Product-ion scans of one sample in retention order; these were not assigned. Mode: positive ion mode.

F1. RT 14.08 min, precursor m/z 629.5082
#1 629.5082 (999)
#2 627.7253 (140)
#3 627.5048 (277)
#4 627.4716 (107)
#5 626.4890 (156)
#6 626.4509 (462)
#7 626.2118 (130)
#8 349.2704 (137)
#9 226.9532 (153)
#10 202.1208 (104)

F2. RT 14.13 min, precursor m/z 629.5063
#1 629.5099 (999)
#2 627.4886 (173)
#3 627.1697 (49)
#4 626.6752 (48)
#5 626.3903 (69)
#6 563.4984 (48)
#7 349.2866 (53)
#8 226.9520 (95)
#9 217.1492 (73)
#10 158.9648 (56)

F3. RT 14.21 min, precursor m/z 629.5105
#1 629.5087 (999)
#2 627.4901 (65)
#3 627.4064 (56)
#4 626.4655 (99)
#5 562.4980 (34)
#6 401.2784 (35)
#7 347.2628 (75)
#8 327.2829 (34)
#9 290.9564 (36)
#10 226.9530 (84)

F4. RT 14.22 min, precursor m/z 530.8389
#1 420.8116 (98)
#2 373.8735 (131)
#3 362.9338 (108)
#4 301.2125 (104)
#5 236.1358 (108)
#6 231.9299 (95)
#7 226.9513 (999)
#8 189.0156 (147)
#9 158.9653 (294)
#10 142.9399 (114)

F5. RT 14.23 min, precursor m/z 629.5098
#1 629.5118 (999)
#2 627.5015 (102)
#3 626.4958 (47)
#4 562.5081 (47)
#5 369.3547 (32)
#6 348.2473 (42)
#7 347.2530 (77)
#8 335.2168 (29)
#9 294.9398 (88)
#10 226.9491 (131)

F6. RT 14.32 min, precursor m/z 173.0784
#1 173.0786 (999)
#2 131.0542 (42)
#3 130.0615 (78)
#4 79.0295 (104)

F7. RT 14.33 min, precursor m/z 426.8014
#1 425.1934 (136)
#2 424.9070 (86)
#3 380.9219 (104)
#4 361.0107 (100)
#5 360.9735 (127)
#6 359.9282 (109)
#7 298.7078 (109)
#8 258.8888 (232)
#9 226.9508 (141)
#10 90.9758 (999)

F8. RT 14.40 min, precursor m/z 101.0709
#1 101.0706 (999)
#2 100.1153 (103)
#3 100.0694 (42)

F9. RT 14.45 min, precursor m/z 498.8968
#1 490.8154 (137)
#2 298.9719 (156)
#3 294.9384 (129)
#4 226.9516 (999)
#5 216.9240 (211)
#6 184.8984 (207)
#7 162.9999 (199)
#8 158.9639 (129)
#9 90.9775 (460)
#10 82.9461 (129)

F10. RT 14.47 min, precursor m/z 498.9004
#1 363.0108 (180)
#2 362.9069 (234)
#3 361.1940 (117)
#4 252.8797 (263)
#5 226.9525 (999)
#6 203.0224 (109)
#7 184.8900 (209)
#8 159.9692 (134)
#9 158.9638 (594)
#10 90.9789 (339)

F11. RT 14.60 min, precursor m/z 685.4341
#1 685.4367 (999)
#2 682.5844 (26)
#3 677.0541 (35)
#4 643.4279 (22)
#5 497.0648 (25)
#6 430.9063 (22)
#7 362.9313 (47)
#8 252.8851 (28)
#9 226.9511 (25)
#10 216.9299 (26)

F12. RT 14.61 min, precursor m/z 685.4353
#1 685.4374 (999)
#2 682.9583 (71)
#3 667.8213 (78)
#4 436.9220 (58)
#5 402.2473 (64)
#6 226.9539 (223)
#7 216.9223 (78)
#8 204.8157 (67)
#9 184.9026 (67)
#10 158.9651 (120)

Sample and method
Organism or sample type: Mus musculus
Mass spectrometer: maXis
Preparation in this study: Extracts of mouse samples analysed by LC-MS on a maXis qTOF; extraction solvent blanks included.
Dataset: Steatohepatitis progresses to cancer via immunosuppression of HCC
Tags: HCC, NAFLD, NASH
Repository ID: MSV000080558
